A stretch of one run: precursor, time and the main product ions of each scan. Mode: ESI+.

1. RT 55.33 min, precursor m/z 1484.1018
INTENSE at m/z 1425.1816; 750.6277; 749.7260; 735.0297; 723.6654.
MODERATE at m/z 1466.3210; 1230.9728; 764.6237; 761.6678; 735.8220.

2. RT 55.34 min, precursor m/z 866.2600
INTENSE at m/z 831.2461; 817.2172; 816.4259; 357.0957; 356.0826; 355.0980.
MODERATE at m/z 579.1343; 505.1668; 445.1341; 429.1223.

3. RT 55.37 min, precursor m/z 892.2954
INTENSE at m/z 815.3385; 503.1377; 429.1230; 355.0765.
MODERATE at m/z 829.3375; 577.2905; 445.1228; 371.1487; 341.0023; 281.1177.

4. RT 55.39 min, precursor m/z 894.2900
INTENSE at m/z 831.3237; 817.1660; 447.1663; 431.1341; 371.1537; 357.0696; 356.1009; 355.1087.
MODERATE at m/z 505.1820; 503.1831.

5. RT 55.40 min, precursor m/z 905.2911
INTENSE at m/z 887.8531; 887.0676; 846.7822; 845.5679; 772.9906; 721.8451; 651.6079; 635.5814; 550.2911; 544.4606.

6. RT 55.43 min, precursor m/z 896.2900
INTENSE at m/z 833.3807; 819.0897; 505.1638; 358.1096; 357.0947; 356.1451; 355.1175.
MODERATE at m/z 579.2586; 373.3304; 359.1650.

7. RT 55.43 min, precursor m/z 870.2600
INTENSE at m/z 184.0732.
MODERATE at m/z 319.2997.
FAINT at m/z 808.5432; 673.6217; 589.6570; 566.7117; 334.3992; 285.8218; 257.9364; 132.8856.

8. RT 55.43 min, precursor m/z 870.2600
INTENSE at m/z 835.2335; 821.1896; 357.0643.
MODERATE at m/z 820.0269; 581.1086; 507.1565; 431.1304; 359.0455; 358.0439; 356.0529.

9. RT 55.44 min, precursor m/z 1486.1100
INTENSE at m/z 1456.5723; 1345.3344; 751.6934; 750.7913; 749.5967; 736.8442; 735.6254; 724.5464.
MODERATE at m/z 1443.3328; 845.6230.

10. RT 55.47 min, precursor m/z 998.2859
INTENSE at m/z 963.2137; 503.1314; 429.0937; 355.1009.
MODERATE at m/z 961.9585; 519.2164; 445.1617; 371.0808; 341.0049; 281.0779.

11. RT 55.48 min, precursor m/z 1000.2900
INTENSE at m/z 965.2194.
MODERATE at m/z 963.9622; 505.1750; 504.2492; 503.0596; 431.0986; 430.2168; 429.1176; 371.0590; 355.1161.

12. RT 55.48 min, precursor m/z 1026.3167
INTENSE at m/z 964.2682; 504.2303; 503.1665; 445.2401; 430.1382; 429.0612; 372.1340; 356.1025; 355.0664; 281.1029.

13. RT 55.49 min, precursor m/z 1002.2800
INTENSE at m/z 967.1893; 505.1298.
MODERATE at m/z 433.1709; 431.1415; 430.2313; 429.2021; 373.1242; 355.1055; 341.1033; 281.0848.

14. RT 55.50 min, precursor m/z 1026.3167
INTENSE at m/z 963.2603; 503.1189; 445.1185; 429.1033; 371.1410; 355.1150; 341.0206; 281.0542.
MODERATE at m/z 324.9792; 267.0151.

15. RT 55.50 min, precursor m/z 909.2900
INTENSE at m/z 891.7458; 851.7196; 850.6658; 849.7855; 652.5161; 649.6848; 430.1944; 356.1145; 283.0403; 237.1803.

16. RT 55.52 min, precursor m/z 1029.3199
INTENSE at m/z 966.2333; 506.2168; 505.1779; 504.1031; 503.0946; 432.1676; 431.0354; 430.1245; 429.0705; 281.0079.

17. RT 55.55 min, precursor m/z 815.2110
INTENSE at m/z 772.5105; 771.5101; 674.5406; 673.5295.
MODERATE at m/z 756.6122; 755.5389; 691.5349; 630.5881; 629.6010; 184.0008.

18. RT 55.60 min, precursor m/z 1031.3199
INTENSE at m/z 968.2858; 507.9665; 506.1956; 432.0902; 431.1609; 430.1886; 373.1977; 357.0867; 355.0688; 283.0353.

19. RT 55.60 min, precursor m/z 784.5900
INTENSE at m/z 725.5376; 724.5916.
MODERATE at m/z 723.6118; 601.5648; 600.5768; 184.0308.
FAINT at m/z 741.6191; 726.4967; 599.5674; 184.9993.

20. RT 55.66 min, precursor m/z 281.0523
INTENSE at m/z 281.0519.
MODERATE at m/z 265.0204.
FAINT at m/z 266.9998; 251.0028; 248.9888.

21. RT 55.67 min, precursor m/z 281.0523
INTENSE at m/z 263.1711; 221.0241.
MODERATE at m/z 264.9976; 264.2690; 245.2927; 239.1277; 235.1703; 207.0227; 193.1790; 169.1107.

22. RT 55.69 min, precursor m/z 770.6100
INTENSE at m/z 629.5573; 184.0045.
MODERATE at m/z 628.6207; 627.6024.
FAINT at m/z 727.5012; 711.5074; 630.3503; 508.4089; 184.9993.

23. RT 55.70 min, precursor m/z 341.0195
INTENSE at m/z 341.0185; 324.9875.
FAINT at m/z 326.9661; 325.9877; 285.2795; 123.1171; 109.1015; 97.1015; 95.0858; 91.0577.

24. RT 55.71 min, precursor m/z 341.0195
INTENSE at m/z 324.9810.
MODERATE at m/z 323.3073; 285.2530; 267.2519; 97.1062; 95.1091.
FAINT at m/z 123.0932; 111.1074; 109.0892; 81.1001.

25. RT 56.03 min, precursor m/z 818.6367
INTENSE at m/z 760.6250; 677.5555.
MODERATE at m/z 800.5382; 633.6417; 183.9760.
FAINT at m/z 775.5757; 774.5886; 761.3474; 759.8413; 758.6323.

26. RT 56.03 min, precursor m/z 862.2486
INTENSE at m/z 445.1253; 371.1445; 184.0180.
MODERATE at m/z 775.7755; 760.6931; 519.1318; 429.1845; 355.0571; 341.0565; 281.1638.

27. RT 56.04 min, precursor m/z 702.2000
INTENSE at m/z 239.0759; 238.0798; 237.0792.
FAINT at m/z 359.0284; 341.0177; 313.0953; 312.0952; 311.0988; 223.0625; 163.0596.

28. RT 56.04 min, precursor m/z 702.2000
INTENSE at m/z 239.0235; 237.9944; 237.0247.
MODERATE at m/z 685.0190; 387.0623; 313.0226; 312.0624; 311.0428; 207.0114.
FAINT at m/z 356.9854.

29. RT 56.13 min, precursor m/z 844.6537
INTENSE at m/z 703.6262; 659.6721.
MODERATE at m/z 826.6725; 786.7477; 785.6489; 784.6604; 704.3636; 184.0889.
FAINT at m/z 657.9572; 504.4575.

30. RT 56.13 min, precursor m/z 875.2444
INTENSE at m/z 857.7555; 856.7075; 816.6437; 815.5625; 814.7413; 690.6993; 590.1958; 292.2057; 184.0527.
MODERATE at m/z 689.7831.

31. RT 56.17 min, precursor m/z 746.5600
INTENSE at m/z 605.6073; 184.0245.
MODERATE at m/z 703.5132; 604.6511; 603.5790; 577.5793.
FAINT at m/z 728.6619; 623.6096; 606.5229; 185.0368.

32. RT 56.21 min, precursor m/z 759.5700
INTENSE at m/z 183.9861.
MODERATE at m/z 700.5255; 184.9924.
FAINT at m/z 741.6071; 699.5011; 576.6078; 504.1110; 503.2225; 429.0931; 281.0722.

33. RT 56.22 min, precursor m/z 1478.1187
INTENSE at m/z 1420.2367; 943.7152; 917.7111; 761.6962; 748.7450; 745.7253; 735.7239; 734.6865; 719.6102.
MODERATE at m/z 758.8164.

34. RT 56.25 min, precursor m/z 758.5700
INTENSE at m/z 698.5176; 183.9912.
MODERATE at m/z 699.4968.
FAINT at m/z 740.6222; 697.5250; 603.5472; 575.5050; 574.5283; 503.2007; 184.9889.

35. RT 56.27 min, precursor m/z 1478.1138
INTENSE at m/z 760.7120; 758.7036; 744.7502; 734.6555; 718.7018.
MODERATE at m/z 1419.2351; 774.8368; 746.6626; 733.5800; 692.5820.

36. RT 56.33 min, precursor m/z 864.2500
INTENSE at m/z 815.3480; 782.6478; 445.1505; 429.1647; 373.1940; 371.1102; 355.1162; 184.0194.
MODERATE at m/z 503.1851; 431.1334.

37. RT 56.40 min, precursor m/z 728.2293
INTENSE at m/z 184.0733; 146.9817.
MODERATE at m/z 545.4537; 523.4703; 462.0744; 264.2672; 97.8785.
FAINT at m/z 506.0514; 328.0474; 91.0029.

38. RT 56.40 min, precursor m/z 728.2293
INTENSE at m/z 709.5781; 669.5032; 587.5758; 365.2296; 364.2543.
MODERATE at m/z 710.5760; 390.3231; 366.2465; 363.2825; 184.0586.

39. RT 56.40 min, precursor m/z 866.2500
INTENSE at m/z 184.0732.
MODERATE at m/z 283.2632; 186.0777; 185.0769; 124.9993.
FAINT at m/z 716.0610; 490.2126; 262.0492; 104.1068; 98.0196.

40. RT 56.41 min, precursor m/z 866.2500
INTENSE at m/z 848.7333; 831.0404; 817.1716; 806.6362; 681.6572; 373.1370; 357.1743; 356.1809; 355.0832; 184.0941.

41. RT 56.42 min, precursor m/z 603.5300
INTENSE at m/z 529.5234; 319.2654; 267.2302; 265.2558; 263.2432.
MODERATE at m/z 249.1635; 245.2035; 175.1452; 163.1323; 135.0619.

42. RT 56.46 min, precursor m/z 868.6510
INTENSE at m/z 850.7791; 810.6799; 683.6276.
MODERATE at m/z 819.3435; 809.9714; 808.7552; 783.6937; 586.2693; 564.4362; 183.9521.

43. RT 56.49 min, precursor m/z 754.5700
INTENSE at m/z 695.4494; 571.4685; 549.4854; 391.3118; 390.3086; 389.3044; 146.9818.
MODERATE at m/z 365.2657; 364.2624; 184.0727.

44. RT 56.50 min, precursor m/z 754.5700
INTENSE at m/z 736.5869; 695.4674; 613.5804; 391.2652; 390.2660; 366.2346; 365.2268; 364.2336.
MODERATE at m/z 389.2870.
FAINT at m/z 571.4543.

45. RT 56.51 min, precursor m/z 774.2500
INTENSE at m/z 731.5802; 649.6079; 390.3071.
MODERATE at m/z 651.6067; 650.5951; 633.5997; 445.1198; 385.3112; 371.1130; 184.0356.

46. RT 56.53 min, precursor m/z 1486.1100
INTENSE at m/z 1427.5610; 1319.3337; 879.7190; 824.7854; 763.6080; 762.0141; 751.7280; 750.7465; 749.7917; 737.4161.

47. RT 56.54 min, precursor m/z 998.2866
INTENSE at m/z 963.2175; 503.1367; 370.1331.
MODERATE at m/z 980.6627; 979.8756; 445.2562; 430.2051; 429.0925; 371.1276; 355.0979.

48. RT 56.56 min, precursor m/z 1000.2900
INTENSE at m/z 982.9697; 982.0980; 965.1759; 964.0570; 503.0209; 431.0408; 389.2348; 357.0732; 341.0256.
MODERATE at m/z 895.7478.

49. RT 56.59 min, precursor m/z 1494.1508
INTENSE at m/z 761.6644; 760.6560; 735.6188; 734.6288.
MODERATE at m/z 1436.2256; 944.6543; 775.7350; 774.6847; 749.6591; 748.6249.

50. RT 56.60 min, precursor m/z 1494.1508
INTENSE at m/z 760.6405; 734.6145.
MODERATE at m/z 1435.2168; 943.6577; 917.6772; 774.6617; 748.6510.
FAINT at m/z 761.6445; 735.6490; 733.7837.

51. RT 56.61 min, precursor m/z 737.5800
INTENSE at m/z 186.0777; 185.0769; 184.0733.
MODERATE at m/z 124.9999.
FAINT at m/z 267.2874; 266.2849; 187.0811; 127.0040; 98.9842.

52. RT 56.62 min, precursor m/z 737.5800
INTENSE at m/z 186.0318; 185.0294; 184.0016.
FAINT at m/z 719.4503; 694.6554; 498.3958; 268.2754; 267.2771; 187.0259.

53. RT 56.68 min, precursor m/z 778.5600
INTENSE at m/z 760.5868; 394.2722; 393.2867; 392.3093; 390.2751; 389.3233; 387.2673; 386.2808.
MODERATE at m/z 637.5962; 385.2497.

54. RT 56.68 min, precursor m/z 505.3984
INTENSE at m/z 492.8123; 447.2881; 396.0131; 286.2581; 184.0734; 163.0151; 149.0450; 109.1008; 94.0617.
MODERATE at m/z 100.0839.

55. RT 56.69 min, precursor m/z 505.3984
INTENSE at m/z 487.3057; 460.3179; 447.3143; 282.9730.
MODERATE at m/z 489.2042; 488.4847; 446.3923; 417.0812; 281.0208; 184.1137.

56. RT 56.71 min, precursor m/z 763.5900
INTENSE at m/z 186.0221; 184.9781; 183.9879.
MODERATE at m/z 704.5614.
FAINT at m/z 745.6881; 720.5925; 622.5128; 580.6252; 378.3719; 187.0664.

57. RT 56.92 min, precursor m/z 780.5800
INTENSE at m/z 184.0731.
MODERATE at m/z 597.4830; 575.5023; 391.3120; 390.3090; 389.3058; 146.9819; 104.1069.
FAINT at m/z 132.1019; 93.0701.

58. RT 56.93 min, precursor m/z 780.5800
INTENSE at m/z 762.5872; 392.2391; 391.2581; 390.2814.
MODERATE at m/z 721.4999; 639.6379; 394.2703; 393.2632; 389.3142.
FAINT at m/z 184.0005.

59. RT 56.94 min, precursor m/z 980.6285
INTENSE at m/z 963.7172; 962.9058; 917.9698; 503.2461; 429.2014; 355.1785; 281.1862.
MODERATE at m/z 921.2827; 684.4978; 340.9966.

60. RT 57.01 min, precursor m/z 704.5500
INTENSE at m/z 686.5898; 366.2661; 365.2986; 364.3131; 340.3066.
MODERATE at m/z 392.3228; 391.3018; 390.3170; 341.3241; 339.3147.

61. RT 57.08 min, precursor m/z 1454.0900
INTENSE at m/z 736.5735; 735.6398; 734.5365; 720.6667; 719.6974; 718.6648.
MODERATE at m/z 903.4626; 748.7419; 732.7349; 706.6355.

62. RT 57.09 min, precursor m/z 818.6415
INTENSE at m/z 760.6298; 759.5775; 677.5603; 633.6057; 183.9927.
MODERATE at m/z 800.7064; 775.5787; 774.6619; 758.5966; 676.5912.

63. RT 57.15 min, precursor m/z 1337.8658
INTENSE at m/z 1319.9714; 1202.7673; 1135.2306; 1030.7335; 972.7285; 971.7249; 903.4889; 761.8281; 703.4203; 605.4500.

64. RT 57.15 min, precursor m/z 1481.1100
INTENSE at m/z 184.0731.
MODERATE at m/z 1298.0851; 185.0764.
FAINT at m/z 1374.8544; 1155.5686; 875.3762; 699.1736; 216.7790; 186.0787; 125.0001.

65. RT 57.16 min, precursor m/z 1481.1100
INTENSE at m/z 763.7438; 762.7157; 761.6879; 760.7397; 749.6102; 748.8593; 733.7355; 732.6855; 720.7466; 719.6454.

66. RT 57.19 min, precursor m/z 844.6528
INTENSE at m/z 786.6741; 659.6553; 184.0315.
MODERATE at m/z 827.6715; 826.7100; 785.6288; 760.7205; 703.7061; 682.8073; 658.7954.

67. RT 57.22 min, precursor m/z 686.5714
INTENSE at m/z 686.5629; 669.5747; 668.5045; 431.0716; 430.0708; 429.0929; 355.0447; 267.2194; 266.2251; 237.0210.

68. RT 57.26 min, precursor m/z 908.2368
INTENSE at m/z 359.0287; 355.0698; 299.0620; 285.0096.
MODERATE at m/z 429.0882; 341.0182; 305.9808; 281.0511; 223.0636; 149.0449.

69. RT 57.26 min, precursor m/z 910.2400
INTENSE at m/z 359.0287; 357.0674; 356.0710; 355.0700; 299.0627; 285.0101.
MODERATE at m/z 361.0244; 341.0165; 281.0522; 149.0451.

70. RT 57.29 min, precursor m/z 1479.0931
INTENSE at m/z 762.6266; 761.6237; 760.7222; 720.6531; 719.6150; 718.6003.
MODERATE at m/z 774.7255; 748.5487; 734.6771; 732.6879.

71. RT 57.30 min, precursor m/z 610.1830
INTENSE at m/z 355.0703; 285.0101; 221.0846.
MODERATE at m/z 418.9961; 415.0373; 400.9854; 299.0623; 281.0517; 239.0952; 149.0451.

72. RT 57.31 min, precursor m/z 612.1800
INTENSE at m/z 357.0676; 356.0707; 355.0698; 285.0097; 221.0842; 149.0448.
MODERATE at m/z 402.9823; 299.0619; 287.0066; 239.0947.

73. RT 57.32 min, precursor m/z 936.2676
INTENSE at m/z 917.9041; 445.2342; 429.1221; 371.0601; 355.1305; 341.0455; 281.0740.
MODERATE at m/z 876.8201; 812.8472; 223.0501.

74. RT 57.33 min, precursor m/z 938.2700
INTENSE at m/z 920.8971; 919.8121; 756.9019; 753.7230; 639.4589; 546.7380; 371.1247; 342.1163; 340.9747; 281.9965.

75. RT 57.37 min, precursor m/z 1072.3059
INTENSE at m/z 1037.2916; 355.0726.
MODERATE at m/z 577.1224; 503.1551; 445.1921; 429.0815; 371.0965; 341.0622; 281.0419; 267.0431.

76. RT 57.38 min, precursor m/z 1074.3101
INTENSE at m/z 1039.3983; 1038.7610; 355.0659.
MODERATE at m/z 505.1827; 431.1766; 430.1426; 429.1263; 357.1209; 356.0613; 341.0019.

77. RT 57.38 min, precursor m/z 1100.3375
INTENSE at m/z 1038.2245; 504.1698; 503.2138; 430.1129; 429.1866; 371.1959; 356.1180; 355.0943; 341.0930; 281.0466.

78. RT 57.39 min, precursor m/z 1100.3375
INTENSE at m/z 1037.3818; 503.1684; 445.1756; 429.0463; 371.1137; 355.0810; 281.0532.
MODERATE at m/z 577.2399; 341.0034; 267.0201.

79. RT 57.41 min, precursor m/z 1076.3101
INTENSE at m/z 1041.2751.
MODERATE at m/z 506.2348; 505.2095; 504.2726; 358.1589; 357.1531; 356.1620; 355.1507; 283.1421; 281.1198.

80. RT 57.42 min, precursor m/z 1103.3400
INTENSE at m/z 1040.3854; 504.1755; 431.1401; 430.0947; 429.0346; 371.1610; 356.1080; 355.1106; 341.0389; 282.1376.

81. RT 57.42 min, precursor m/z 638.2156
INTENSE at m/z 621.4847; 582.2969; 581.3306; 519.1197; 429.2267; 355.1648.
MODERATE at m/z 620.6656; 619.6887; 593.0675; 283.2590.

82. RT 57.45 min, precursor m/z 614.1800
INTENSE at m/z 359.0735; 358.0946; 357.1028; 356.0929.
MODERATE at m/z 597.0861; 581.1534; 373.0861; 355.0962; 283.0213.
FAINT at m/z 375.0913.

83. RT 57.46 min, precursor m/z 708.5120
INTENSE at m/z 607.3914; 551.3284; 495.2662.
MODERATE at m/z 663.4535.
FAINT at m/z 439.2026; 184.0733.

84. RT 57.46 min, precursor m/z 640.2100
INTENSE at m/z 623.4236; 622.3124; 621.6485; 595.2856; 521.3261; 431.2374; 356.1595; 308.6908; 307.2970; 265.2444.

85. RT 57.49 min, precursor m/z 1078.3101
INTENSE at m/z 1078.3126.
MODERATE at m/z 1043.3127.
FAINT at m/z 1042.6699; 1041.3517; 505.2593; 432.2068; 431.1331; 359.1429; 358.1884; 357.0729.

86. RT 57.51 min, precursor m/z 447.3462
INTENSE at m/z 307.1909; 289.1243; 141.1060.
MODERATE at m/z 431.1266; 85.0933.
FAINT at m/z 429.3386; 167.0683; 149.0130.

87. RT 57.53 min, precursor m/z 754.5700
INTENSE at m/z 736.6178; 613.5933; 394.2632; 393.2827; 392.3018; 362.2684.
MODERATE at m/z 365.2321; 364.2525; 363.2870; 361.2845.

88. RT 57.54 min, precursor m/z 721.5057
INTENSE at m/z 186.0775; 185.0768; 184.0732.
FAINT at m/z 624.0205; 611.1941; 495.2671; 236.8788; 187.0827; 149.0365; 111.1498.

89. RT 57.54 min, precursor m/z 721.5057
INTENSE at m/z 663.4639; 186.0992; 184.9825; 184.0837.
MODERATE at m/z 705.5250; 677.5865; 607.4417; 581.6299; 481.3297; 480.5027.

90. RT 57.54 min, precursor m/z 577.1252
INTENSE at m/z 559.5331; 558.5869; 489.1090; 415.1434; 355.0995; 281.0914; 264.3117; 221.0589.
MODERATE at m/z 341.2090; 265.2498.

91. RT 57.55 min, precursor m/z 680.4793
INTENSE at m/z 663.5044; 662.6000; 557.5570.
MODERATE at m/z 635.4994; 624.4771; 617.6486; 583.7126; 539.5993; 535.6243; 441.2971.

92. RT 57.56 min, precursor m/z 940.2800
INTENSE at m/z 905.3832; 891.1488; 431.0905; 430.1079; 429.1556; 355.1675.
MODERATE at m/z 889.3846; 447.1689; 357.1219; 356.0682.

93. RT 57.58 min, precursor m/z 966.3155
INTENSE at m/z 889.1248; 429.1339; 355.0088.
MODERATE at m/z 903.3126; 503.2870; 445.1038; 371.0736; 341.0866; 280.9688; 266.9421.

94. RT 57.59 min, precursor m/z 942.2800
INTENSE at m/z 924.9906; 907.3317; 892.9016; 432.2321; 431.1699; 429.3472; 370.9841; 357.1258; 355.1694; 281.2547.

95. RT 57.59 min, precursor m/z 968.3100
INTENSE at m/z 905.4261; 891.3303; 447.2222; 431.2073; 430.2090; 429.2080; 357.0904; 356.1364; 355.1776; 341.0963.

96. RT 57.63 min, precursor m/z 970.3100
INTENSE at m/z 893.3010; 433.1970; 432.1869; 431.2589; 430.2670; 429.1326; 371.1737; 357.1811; 355.1477.
MODERATE at m/z 908.1451.

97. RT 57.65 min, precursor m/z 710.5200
INTENSE at m/z 553.3350; 552.3315; 497.2722; 496.2691; 292.2998.
MODERATE at m/z 609.3976; 495.2656; 441.2099; 440.2062; 266.2843.

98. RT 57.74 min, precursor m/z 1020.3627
INTENSE at m/z 1002.7522; 947.7594; 943.9011; 926.2540; 916.7706; 880.8599; 782.7014; 758.2968; 611.8721; 390.3418.

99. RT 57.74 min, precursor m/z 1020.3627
INTENSE at m/z 1003.3240; 1002.4545; 986.7795; 983.9818; 964.7865; 951.7152; 938.8553; 930.9790; 804.5585; 313.3873.

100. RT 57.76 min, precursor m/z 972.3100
INTENSE at m/z 954.9779; 953.9518; 895.3213; 434.0724; 433.1765; 432.0828; 431.1779; 359.2171; 358.1642; 357.0940.

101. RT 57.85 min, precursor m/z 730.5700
INTENSE at m/z 589.5801; 392.2899; 391.2933.
MODERATE at m/z 712.5642; 394.3111; 393.2861; 390.2964; 366.2805; 365.2727; 364.2448.

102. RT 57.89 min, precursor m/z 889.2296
INTENSE at m/z 183.9944.
MODERATE at m/z 871.6980; 870.8208; 829.7163; 828.8516; 801.7313; 704.6869; 703.6145; 185.0849.
FAINT at m/z 843.8197.

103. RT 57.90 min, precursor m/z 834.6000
INTENSE at m/z 775.5579.
MODERATE at m/z 774.6140; 651.5669; 649.6564; 445.1139; 429.0700; 371.0565; 355.0530; 183.9861.
FAINT at m/z 776.5558.

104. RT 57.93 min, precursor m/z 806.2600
INTENSE at m/z 239.0760; 238.0799; 237.0794.
MODERATE at m/z 311.0984; 184.0734.
FAINT at m/z 313.0962; 312.0985; 225.0436; 223.0638; 163.0609.

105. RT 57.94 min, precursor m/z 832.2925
INTENSE at m/z 184.0733; 146.9819.
MODERATE at m/z 649.5159; 627.5289; 359.0262; 341.3052; 285.0088; 237.0793; 149.0451; 124.9995.

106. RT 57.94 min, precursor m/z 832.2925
INTENSE at m/z 773.5912.
MODERATE at m/z 774.6761; 772.6520; 755.2070; 649.6104; 647.6238; 355.0812.
FAINT at m/z 814.7476; 813.7412; 184.0472.

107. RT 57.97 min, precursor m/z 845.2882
INTENSE at m/z 787.6259; 786.6702; 705.6172.
MODERATE at m/z 828.7098; 827.7095; 802.6182; 785.5454; 661.5660; 184.0453.
FAINT at m/z 704.5123.

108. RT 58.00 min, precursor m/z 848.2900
INTENSE at m/z 789.5553; 788.5657; 707.6360; 706.6705; 183.9777.
MODERATE at m/z 831.5970; 829.6477; 771.1134; 725.0404; 503.2361.

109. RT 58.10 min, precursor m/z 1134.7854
INTENSE at m/z 1116.9053; 630.7194.
MODERATE at m/z 972.7096; 954.7900; 792.6982; 648.6952; 612.7397.
FAINT at m/z 1118.0278; 971.0052; 810.7924.

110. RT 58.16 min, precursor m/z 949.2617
INTENSE at m/z 931.5646.
MODERATE at m/z 903.2118; 875.7672; 850.7871; 777.6246; 742.3464; 701.7688; 677.6022; 640.3527; 591.3679.

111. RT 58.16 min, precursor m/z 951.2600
INTENSE at m/z 933.0421; 891.8224; 811.7948; 797.9310; 779.9441; 767.8163; 668.6553; 638.2164; 592.4417; 582.4169.

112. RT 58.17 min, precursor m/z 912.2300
INTENSE at m/z 361.0257; 359.0373; 358.0686; 357.0677; 356.0709; 355.0700; 301.0589; 299.0617; 287.0062; 285.0094.

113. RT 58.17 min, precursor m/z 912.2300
INTENSE at m/z 448.1387; 447.1419; 431.1079; 373.1003; 372.1025; 371.0966; 357.0588; 343.0086; 283.0012; 281.0489.

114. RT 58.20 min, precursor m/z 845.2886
INTENSE at m/z 786.7145; 785.6429.
MODERATE at m/z 827.7816; 826.9031; 802.6857; 801.7479; 704.6315; 703.7439; 660.5807; 184.1234.

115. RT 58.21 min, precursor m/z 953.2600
INTENSE at m/z 935.9033; 934.9645; 893.4825; 891.4917; 847.5223; 824.7457; 717.7635; 627.5298; 589.5900; 490.4995.

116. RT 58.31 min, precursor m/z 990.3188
INTENSE at m/z 972.8092; 971.9575; 926.9868.
MODERATE at m/z 954.6284; 909.9893; 804.8140; 766.8481; 722.6594; 665.3811; 634.5119.

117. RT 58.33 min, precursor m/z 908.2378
INTENSE at m/z 359.0283; 355.0695; 341.0176; 299.0617; 285.0096; 281.0512.
MODERATE at m/z 429.0874; 225.0425; 223.0634; 149.0448.

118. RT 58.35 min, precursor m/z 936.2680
INTENSE at m/z 877.8035; 876.8710; 519.2565; 429.2494; 371.1582; 354.9478; 341.1215; 325.1324; 281.0714; 251.0108.

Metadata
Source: Mus musculus
MS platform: LTQ Orbitrap Velos
This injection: material: lung; method: lipidomics LC-MS/MS positive mode, LTQ Orbitrap Velos; time: 7 days
Dataset: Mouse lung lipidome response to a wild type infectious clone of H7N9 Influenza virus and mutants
